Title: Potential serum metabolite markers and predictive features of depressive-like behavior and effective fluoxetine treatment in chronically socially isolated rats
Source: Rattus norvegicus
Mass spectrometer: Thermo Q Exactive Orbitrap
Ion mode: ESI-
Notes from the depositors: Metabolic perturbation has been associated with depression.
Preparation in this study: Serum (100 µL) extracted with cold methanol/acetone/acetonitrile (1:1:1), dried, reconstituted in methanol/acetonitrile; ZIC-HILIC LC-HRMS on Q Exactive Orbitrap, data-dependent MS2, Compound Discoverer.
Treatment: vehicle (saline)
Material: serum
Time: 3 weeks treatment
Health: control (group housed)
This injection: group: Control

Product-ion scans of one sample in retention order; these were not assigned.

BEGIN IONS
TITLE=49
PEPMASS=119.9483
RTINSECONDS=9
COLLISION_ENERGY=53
61.9882 100
75.8221 4
84.6446 5
END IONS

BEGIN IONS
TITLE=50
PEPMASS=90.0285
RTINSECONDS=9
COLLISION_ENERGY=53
50.3092 29
52.6229 29
71.7685 31
75.8080 35
90.0284 100
END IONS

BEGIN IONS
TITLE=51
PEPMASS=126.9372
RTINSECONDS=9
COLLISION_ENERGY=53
52.0437 27
52.4650 34
60.2178 31
82.9466 100
110.7546 36
121.0328 35
END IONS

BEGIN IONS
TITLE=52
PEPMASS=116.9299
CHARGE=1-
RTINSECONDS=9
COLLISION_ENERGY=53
60.3208 82
76.4111 83
103.0053 100
END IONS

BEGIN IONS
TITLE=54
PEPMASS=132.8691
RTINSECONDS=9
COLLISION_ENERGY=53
53.5907 18
56.0360 17
63.0047 17
75.3845 20
95.7715 27
132.8692 100
END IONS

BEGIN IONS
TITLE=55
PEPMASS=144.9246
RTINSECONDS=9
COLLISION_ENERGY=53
51.7748 75
60.0131 86
60.2861 79
62.2039 94
71.6751 83
78.6723 92
104.4695 100
END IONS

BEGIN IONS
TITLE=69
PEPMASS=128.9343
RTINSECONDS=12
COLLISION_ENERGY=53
53.2262 63
58.4036 70
65.1663 68
65.8526 69
84.7496 79
84.9439 100
91.2771 62
91.2845 69
117.3133 74
END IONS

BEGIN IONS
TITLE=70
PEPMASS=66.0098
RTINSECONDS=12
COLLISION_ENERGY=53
50.9550 5
53.9975 4
54.1260 4
60.9513 5
62.7342 5
63.5859 4
66.0098 100
END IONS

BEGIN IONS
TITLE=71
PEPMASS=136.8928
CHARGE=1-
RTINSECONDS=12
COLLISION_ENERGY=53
50.7459 24
63.1872 33
99.9274 51
119.5178 30
136.8932 100
END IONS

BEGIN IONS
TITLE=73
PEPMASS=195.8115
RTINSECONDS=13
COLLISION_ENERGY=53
59.5008 27
72.7043 29
76.9145 26
132.6287 31
134.2825 29
136.0273 31
138.3746 34
160.8438 100
END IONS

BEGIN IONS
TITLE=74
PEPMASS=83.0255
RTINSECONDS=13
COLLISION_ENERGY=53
50.0214 53
56.5008 63
83.0258 100
END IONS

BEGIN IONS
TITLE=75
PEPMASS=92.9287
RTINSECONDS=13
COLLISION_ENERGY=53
53.4713 91
58.3775 80
63.8261 100
70.2511 90
END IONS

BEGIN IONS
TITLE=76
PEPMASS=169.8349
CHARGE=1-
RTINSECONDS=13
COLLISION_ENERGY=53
61.9268 32
66.2083 29
95.5037 37
132.8695 28
134.8666 100
143.4648 35
END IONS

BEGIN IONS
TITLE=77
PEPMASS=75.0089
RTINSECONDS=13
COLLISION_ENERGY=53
50.6449 54
52.0673 62
53.9192 56
53.9644 54
56.0032 70
58.2772 65
63.1134 71
67.8624 73
75.0090 100
END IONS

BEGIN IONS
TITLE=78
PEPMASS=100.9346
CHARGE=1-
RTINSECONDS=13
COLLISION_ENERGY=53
56.6057 72
64.7120 71
100.9345 100
END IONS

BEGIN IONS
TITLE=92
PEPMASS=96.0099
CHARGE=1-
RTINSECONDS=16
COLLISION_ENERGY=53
68.0142 100
68.5754 39
76.7497 36
82.5194 40
91.9735 43
92.1780 48
END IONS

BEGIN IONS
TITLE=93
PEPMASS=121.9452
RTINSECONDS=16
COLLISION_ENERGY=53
55.2810 17
58.6174 14
61.9883 100
66.3475 12
END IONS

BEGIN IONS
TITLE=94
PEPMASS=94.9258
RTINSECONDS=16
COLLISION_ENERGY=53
51.3493 85
60.8984 90
65.9846 82
70.3554 94
75.2802 100
81.6943 88
END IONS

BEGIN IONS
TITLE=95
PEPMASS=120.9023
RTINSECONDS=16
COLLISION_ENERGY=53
65.5946 84
66.0386 72
70.6335 79
85.8393 100
88.6851 93
90.8102 96
112.7384 79
END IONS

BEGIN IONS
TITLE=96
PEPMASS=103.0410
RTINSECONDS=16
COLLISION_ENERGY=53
54.9203 86
62.0708 85
67.2034 100
END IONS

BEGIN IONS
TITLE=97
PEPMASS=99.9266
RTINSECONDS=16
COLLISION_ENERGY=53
62.6904 55
73.8248 63
91.9746 82
99.9268 100
END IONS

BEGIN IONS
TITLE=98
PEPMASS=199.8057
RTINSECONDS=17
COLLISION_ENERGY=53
51.8205 82
56.7197 78
64.1271 73
74.0997 80
83.7253 73
95.3107 90
101.4378 100
127.1092 91
188.6238 96
END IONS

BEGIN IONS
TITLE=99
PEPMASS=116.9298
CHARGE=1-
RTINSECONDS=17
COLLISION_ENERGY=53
58.0786 34
82.1119 39
100.9273 100
END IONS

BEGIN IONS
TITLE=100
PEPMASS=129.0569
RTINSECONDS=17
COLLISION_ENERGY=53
51.9651 92
52.7546 99
56.1116 99
68.1572 100
END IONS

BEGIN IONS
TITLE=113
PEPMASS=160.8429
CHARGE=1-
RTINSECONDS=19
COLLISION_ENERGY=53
51.3470 71
57.8562 81
116.9297 88
128.3006 100
136.4389 90
158.2685 88
END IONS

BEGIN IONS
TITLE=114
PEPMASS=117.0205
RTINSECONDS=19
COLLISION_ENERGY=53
53.1572 6
63.3935 6
77.7361 7
92.4705 7
96.8155 7
99.2560 7
99.9269 100
END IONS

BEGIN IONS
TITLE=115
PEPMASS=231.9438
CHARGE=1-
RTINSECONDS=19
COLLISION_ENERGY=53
50.9806 29
51.4359 34
55.0937 32
59.2994 31
60.5462 32
61.9883 100
69.7482 31
73.2778 34
89.9509 39
117.6852 32
161.7368 37
END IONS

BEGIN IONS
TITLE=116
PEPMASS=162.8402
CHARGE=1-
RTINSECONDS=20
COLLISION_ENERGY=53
50.5007 85
65.8183 92
67.2591 88
67.6455 100
75.4320 80
78.7172 95
END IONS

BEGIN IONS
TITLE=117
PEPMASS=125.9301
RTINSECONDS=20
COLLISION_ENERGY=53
61.0243 100
END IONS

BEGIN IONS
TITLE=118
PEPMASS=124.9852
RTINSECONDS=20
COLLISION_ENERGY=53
55.6399 67
58.2896 66
61.9882 100
65.4369 62
75.1777 69
END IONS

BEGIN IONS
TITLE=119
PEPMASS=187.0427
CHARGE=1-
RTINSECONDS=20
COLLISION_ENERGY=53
69.0612 56
108.1166 66
115.0221 83
187.0435 100
END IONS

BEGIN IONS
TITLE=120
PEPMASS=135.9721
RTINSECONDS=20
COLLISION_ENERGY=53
55.3321 65
69.5403 81
72.3171 68
74.0316 72
91.9764 100
98.4766 86
END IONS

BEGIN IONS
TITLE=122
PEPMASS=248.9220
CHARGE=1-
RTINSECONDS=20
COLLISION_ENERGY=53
81.9557 70
84.0629 77
95.9265 78
214.0634 100
END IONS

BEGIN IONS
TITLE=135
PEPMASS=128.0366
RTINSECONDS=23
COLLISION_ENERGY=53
62.8717 43
64.7804 50
75.5368 46
87.1674 54
91.9746 100
92.3385 56
END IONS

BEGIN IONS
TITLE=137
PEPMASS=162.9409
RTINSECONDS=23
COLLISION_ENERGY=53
50.1570 71
61.9882 100
125.7312 87
143.5753 81
END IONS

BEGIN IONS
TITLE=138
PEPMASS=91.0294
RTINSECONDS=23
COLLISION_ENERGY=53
53.9953 100
59.6890 66
61.1033 78
70.4137 82
END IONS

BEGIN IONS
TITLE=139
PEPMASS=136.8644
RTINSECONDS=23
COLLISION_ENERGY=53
90.0161 44
91.9744 47
99.9269 75
136.8642 100
END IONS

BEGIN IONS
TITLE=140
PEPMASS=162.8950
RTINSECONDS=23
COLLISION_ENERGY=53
54.2451 39
61.9884 100
63.0421 37
77.4059 44
END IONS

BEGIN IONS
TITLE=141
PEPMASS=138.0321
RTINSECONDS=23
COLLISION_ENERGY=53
51.1499 87
52.2368 80
56.4964 92
59.7655 81
62.8316 89
65.5601 82
66.3651 82
89.8323 86
91.9770 100
95.6497 83
96.9857 87
END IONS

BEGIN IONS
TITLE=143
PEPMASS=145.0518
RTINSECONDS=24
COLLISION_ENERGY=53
56.4678 80
57.7883 87
58.5862 86
59.3281 82
76.0360 89
85.4340 88
99.6984 100
126.1476 96
END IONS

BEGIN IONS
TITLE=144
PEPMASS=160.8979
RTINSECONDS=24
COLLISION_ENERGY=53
54.9654 81
58.2323 84
58.3434 85
105.0633 84
110.0373 100
119.2119 87
126.5086 96
END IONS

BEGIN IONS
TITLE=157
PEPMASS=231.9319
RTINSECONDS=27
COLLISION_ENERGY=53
50.9050 79
61.9882 100
61.9915 89
END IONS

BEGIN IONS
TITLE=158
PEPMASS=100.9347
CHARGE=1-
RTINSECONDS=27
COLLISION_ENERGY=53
59.0137 75
82.1184 85
82.2447 100
END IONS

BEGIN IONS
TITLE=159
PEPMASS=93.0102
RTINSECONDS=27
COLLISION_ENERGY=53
51.0171 51
59.9496 53
93.0103 100
END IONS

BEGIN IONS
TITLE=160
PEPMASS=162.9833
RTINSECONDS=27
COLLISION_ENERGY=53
61.9883 100
73.9891 79
87.0093 83
87.8766 63
END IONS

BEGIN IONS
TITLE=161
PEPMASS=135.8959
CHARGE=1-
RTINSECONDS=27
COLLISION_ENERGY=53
64.9030 86
78.3836 84
91.9743 86
119.5514 100
END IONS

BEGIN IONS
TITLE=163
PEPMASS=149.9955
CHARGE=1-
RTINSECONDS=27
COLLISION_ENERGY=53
55.3268 50
55.7736 59
64.3978 60
67.8474 59
69.4277 61
91.9747 100
93.9117 65
END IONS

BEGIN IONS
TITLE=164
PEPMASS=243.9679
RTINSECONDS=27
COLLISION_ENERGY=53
56.0107 39
61.9883 81
91.9727 41
99.9267 100
110.0121 41
191.8357 52
END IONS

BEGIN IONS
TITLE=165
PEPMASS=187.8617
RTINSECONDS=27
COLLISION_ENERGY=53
54.4931 73
59.2518 73
61.4412 74
67.4892 74
74.6774 79
111.2426 96
119.8447 93
129.6662 94
139.4962 91
161.7245 100
END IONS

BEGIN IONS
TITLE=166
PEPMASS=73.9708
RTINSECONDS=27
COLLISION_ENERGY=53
54.1293 88
54.4509 80
58.5513 94
65.4490 100
68.3589 83
69.6962 91
70.7287 83
END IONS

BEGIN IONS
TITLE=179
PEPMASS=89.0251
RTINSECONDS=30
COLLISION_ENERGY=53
71.0139 3
87.0093 2
89.0250 100
END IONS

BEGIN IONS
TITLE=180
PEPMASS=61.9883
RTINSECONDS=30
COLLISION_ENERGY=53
61.9883 100
END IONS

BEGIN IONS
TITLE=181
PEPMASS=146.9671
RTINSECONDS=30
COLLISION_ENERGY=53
61.9882 100
114.3078 2
END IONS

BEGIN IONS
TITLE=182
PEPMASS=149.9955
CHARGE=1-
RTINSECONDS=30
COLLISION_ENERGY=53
55.6083 60
56.6825 59
87.3965 69
87.8430 61
106.0057 93
149.9964 100
END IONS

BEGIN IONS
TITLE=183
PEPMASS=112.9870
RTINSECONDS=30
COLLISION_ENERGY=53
50.0244 13
62.0069 13
68.9957 100
99.0199 14
109.0918 15
END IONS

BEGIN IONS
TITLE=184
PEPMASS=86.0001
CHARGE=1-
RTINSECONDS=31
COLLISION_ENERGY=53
50.1125 19
60.8309 19
63.4108 21
82.4702 22
86.0004 100
END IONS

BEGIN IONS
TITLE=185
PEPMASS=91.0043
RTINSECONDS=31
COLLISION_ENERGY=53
51.4046 78
52.8352 93
53.1337 80
86.0560 90
87.9835 100
END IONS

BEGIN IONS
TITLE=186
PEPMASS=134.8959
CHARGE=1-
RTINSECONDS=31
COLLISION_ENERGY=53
53.9561 10
99.9268 50
134.8963 100
END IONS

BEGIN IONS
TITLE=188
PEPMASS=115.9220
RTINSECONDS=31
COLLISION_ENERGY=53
52.9012 34
58.0283 34
99.9266 100
115.9220 53
END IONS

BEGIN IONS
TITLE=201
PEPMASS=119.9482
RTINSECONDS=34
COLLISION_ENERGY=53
52.9133 4
61.9882 100
73.7744 5
96.6009 6
105.3171 5
END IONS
